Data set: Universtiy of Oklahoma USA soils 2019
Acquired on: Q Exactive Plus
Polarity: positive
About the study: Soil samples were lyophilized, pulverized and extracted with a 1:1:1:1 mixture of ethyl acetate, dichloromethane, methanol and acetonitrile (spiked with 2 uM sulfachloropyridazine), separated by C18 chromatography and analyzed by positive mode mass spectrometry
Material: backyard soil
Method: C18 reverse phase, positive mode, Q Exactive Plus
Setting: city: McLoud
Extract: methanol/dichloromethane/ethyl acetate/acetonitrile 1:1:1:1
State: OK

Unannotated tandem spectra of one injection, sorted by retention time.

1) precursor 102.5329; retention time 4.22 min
56.965; 1000 | 70.013; 102 | 79.018; 452 | 88.023; 219

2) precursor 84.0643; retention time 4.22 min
56.050; 1000 | 67.055; 28

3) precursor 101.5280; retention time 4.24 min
56.965; 1000 | 59.061; 11 | 61.008; 15 | 70.013; 184 | 79.018; 547 | 88.024; 169 | 97.992; 10

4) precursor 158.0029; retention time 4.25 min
56.965; 59 | 60.987; 12 | 70.066; 15 | 70.975; 16 | 74.024; 13 | 78.997; 213 | 86.097; 15 | 95.050; 14 | 97.008; 759 | 106.992; 610 | 112.076; 44 | 112.112; 35 | 115.047; 14 | 120.024; 57 | 124.052; 11 | 125.003; 1000 | 130.008; 96 | 148.018; 108 | 158.003; 25

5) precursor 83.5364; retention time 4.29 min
54.901; 115 | 56.050; 1000 | 64.895; 126 | 66.882; 138

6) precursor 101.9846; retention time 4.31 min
56.965; 1000 | 70.013; 116 | 79.018; 534 | 88.023; 253

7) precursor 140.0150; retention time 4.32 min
56.000; 14 | 56.965; 252 | 57.935; 26 | 74.097; 1000 | 80.946; 31 | 97.991; 13 | 100.104; 14 | 104.105; 13 | 114.089; 81 | 116.966; 90 | 116.973; 49

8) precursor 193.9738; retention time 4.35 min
58.066; 246 | 107.049; 172 | 135.044; 1000 | 170.958; 17 | 176.070; 13

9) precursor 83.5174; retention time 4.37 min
55.555; 245 | 56.050; 1000 | 56.402; 219 | 57.245; 218 | 71.588; 235 | 71.591; 388 | 74.193; 214

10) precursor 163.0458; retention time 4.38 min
56.965; 21 | 76.928; 12 | 79.055; 13 | 80.945; 116 | 84.960; 51 | 98.956; 36 | 105.034; 111 | 116.966; 187 | 117.070; 24 | 122.019; 86 | 138.034; 76 | 139.982; 366 | 140.030; 1000 | 145.065; 31 | 163.046; 515

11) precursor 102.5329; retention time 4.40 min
56.965; 1000 | 70.013; 89 | 79.018; 428 | 88.024; 222

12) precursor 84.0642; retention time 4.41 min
55.055; 28 | 56.050; 1000

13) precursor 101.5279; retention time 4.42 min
56.965; 1000 | 59.061; 12 | 61.008; 14 | 70.013; 186 | 79.018; 548 | 88.023; 169 | 97.992; 11

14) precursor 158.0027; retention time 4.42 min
56.965; 52 | 69.070; 10 | 70.066; 16 | 70.995; 13 | 78.997; 238 | 97.008; 767 | 106.992; 635 | 112.076; 40 | 112.112; 44 | 113.060; 13 | 115.047; 15 | 120.024; 73 | 125.002; 1000 | 130.008; 135 | 130.086; 14 | 148.018; 133 | 158.003; 30

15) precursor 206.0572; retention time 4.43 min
56.965; 1000 | 58.961; 30 | 67.018; 68 | 70.981; 132 | 84.960; 40 | 88.022; 46 | 88.991; 68 | 97.992; 60 | 110.012; 72 | 113.060; 56 | 116.053; 171 | 117.021; 37 | 119.018; 41 | 122.012; 53 | 126.026; 34 | 127.039; 47 | 131.018; 500 | 140.023; 392 | 141.055; 719 | 145.033; 247 | 154.039; 265 | 169.049; 215 | 182.956; 189 | 200.967; 39

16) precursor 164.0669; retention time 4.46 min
56.965; 18 | 58.066; 21 | 81.945; 19 | 82.014; 190 | 84.960; 16 | 91.054; 16 | 100.025; 1000 | 102.091; 14 | 116.966; 14 | 117.966; 53 | 118.035; 253 | 118.065; 22 | 120.102; 25 | 123.040; 158 | 140.029; 63 | 140.982; 30 | 141.024; 314 | 141.051; 36 | 164.069; 32

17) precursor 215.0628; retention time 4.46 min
56.965; 102 | 69.070; 26 | 73.051; 21 | 81.070; 25 | 84.960; 1000 | 95.086; 47 | 102.970; 136 | 130.933; 118 | 132.903; 202 | 158.927; 476 | 161.798; 20 | 176.938; 646 | 178.079; 21 | 186.923; 32 | 194.949; 182 | 199.954; 109 | 204.933; 318

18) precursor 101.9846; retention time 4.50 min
56.965; 1000 | 61.008; 12 | 70.013; 154 | 79.018; 515 | 88.024; 300

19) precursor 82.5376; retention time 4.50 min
55.055; 1000 | 56.966; 929 | 59.492; 250 | 66.777; 203 | 76.210; 249

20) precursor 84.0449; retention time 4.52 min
56.050; 214 | 84.045; 1000

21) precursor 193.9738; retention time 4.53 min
56.965; 25 | 58.066; 275 | 107.049; 168 | 135.044; 1000 | 170.957; 17 | 176.071; 24

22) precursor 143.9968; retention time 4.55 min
56.965; 22 | 70.066; 56 | 84.960; 1000 | 85.040; 11 | 98.060; 120 | 98.097; 44 | 102.970; 191 | 120.024; 17 | 120.981; 85 | 122.020; 14 | 125.986; 63 | 134.012; 13 | 143.997; 45

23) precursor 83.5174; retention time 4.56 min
56.050; 1000 | 71.782; 200 | 79.392; 159

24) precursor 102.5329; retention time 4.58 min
56.965; 1000 | 70.013; 151 | 79.018; 460 | 88.023; 262

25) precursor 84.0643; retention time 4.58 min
55.055; 36 | 56.050; 1000 | 67.055; 27

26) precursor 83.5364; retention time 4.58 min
51.437; 121 | 56.050; 1000 | 70.114; 858

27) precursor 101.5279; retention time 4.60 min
56.965; 1000 | 59.061; 15 | 61.008; 16 | 70.013; 176 | 79.018; 536 | 88.024; 157 | 97.992; 11

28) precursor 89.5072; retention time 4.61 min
61.029; 249 | 70.066; 28 | 72.045; 106 | 72.081; 1000

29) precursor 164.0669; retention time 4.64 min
51.926; 14 | 56.965; 54 | 82.014; 177 | 84.960; 28 | 100.025; 1000 | 105.070; 19 | 113.964; 18 | 116.967; 16 | 117.966; 25 | 118.035; 245 | 120.103; 14 | 122.019; 17 | 123.040; 184 | 129.063; 26 | 130.010; 26 | 132.975; 14 | 136.076; 14 | 140.030; 88 | 140.982; 34 | 141.025; 322 | 141.034; 44 | 141.051; 30 | 156.033; 20 | 164.070; 27

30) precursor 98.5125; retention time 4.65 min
56.965; 1000 | 69.982; 11 | 69.986; 18 | 70.066; 21

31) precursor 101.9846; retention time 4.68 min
56.965; 1000 | 70.013; 133 | 79.018; 508 | 88.024; 260

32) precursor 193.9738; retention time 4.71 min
56.965; 15 | 58.066; 238 | 59.074; 13 | 107.049; 198 | 135.044; 1000 | 170.958; 18 | 176.071; 14

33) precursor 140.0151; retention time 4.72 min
54.989; 17 | 56.965; 259 | 57.936; 20 | 74.097; 1000 | 97.991; 17 | 114.089; 74 | 116.966; 75 | 116.973; 54 | 120.875; 15

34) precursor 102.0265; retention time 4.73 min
56.965; 1000 | 70.013; 142 | 79.018; 463 | 88.024; 244

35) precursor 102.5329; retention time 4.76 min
56.965; 1000 | 61.008; 11 | 70.013; 79 | 79.018; 360 | 88.023; 150

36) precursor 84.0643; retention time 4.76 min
55.055; 24 | 56.050; 1000 | 57.070; 29 | 67.055; 49

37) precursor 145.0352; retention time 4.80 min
60.987; 48 | 62.930; 14 | 78.998; 70 | 84.960; 22 | 97.008; 111 | 99.004; 14 | 104.009; 34 | 120.024; 13 | 121.966; 52 | 122.019; 1000 | 140.030; 22 | 145.035; 127

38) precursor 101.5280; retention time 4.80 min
56.965; 1000 | 59.061; 19 | 61.008; 15 | 70.013; 175 | 79.018; 516 | 88.024; 167 | 97.992; 13

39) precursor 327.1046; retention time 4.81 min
84.960; 8 | 133.085; 5 | 223.057; 6 | 234.933; 33 | 244.918; 8 | 251.088; 24 | 252.944; 37 | 253.067; 43 | 262.928; 133 | 280.938; 49 | 282.963; 6 | 283.085; 9 | 283.114; 196 | 285.945; 24 | 298.920; 13 | 304.305; 5 | 327.104; 1000

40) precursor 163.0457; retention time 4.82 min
80.945; 71 | 84.960; 57 | 98.956; 23 | 105.034; 50 | 116.966; 103 | 122.019; 65 | 138.034; 61 | 139.982; 220 | 140.030; 1000 | 145.035; 11 | 163.046; 552
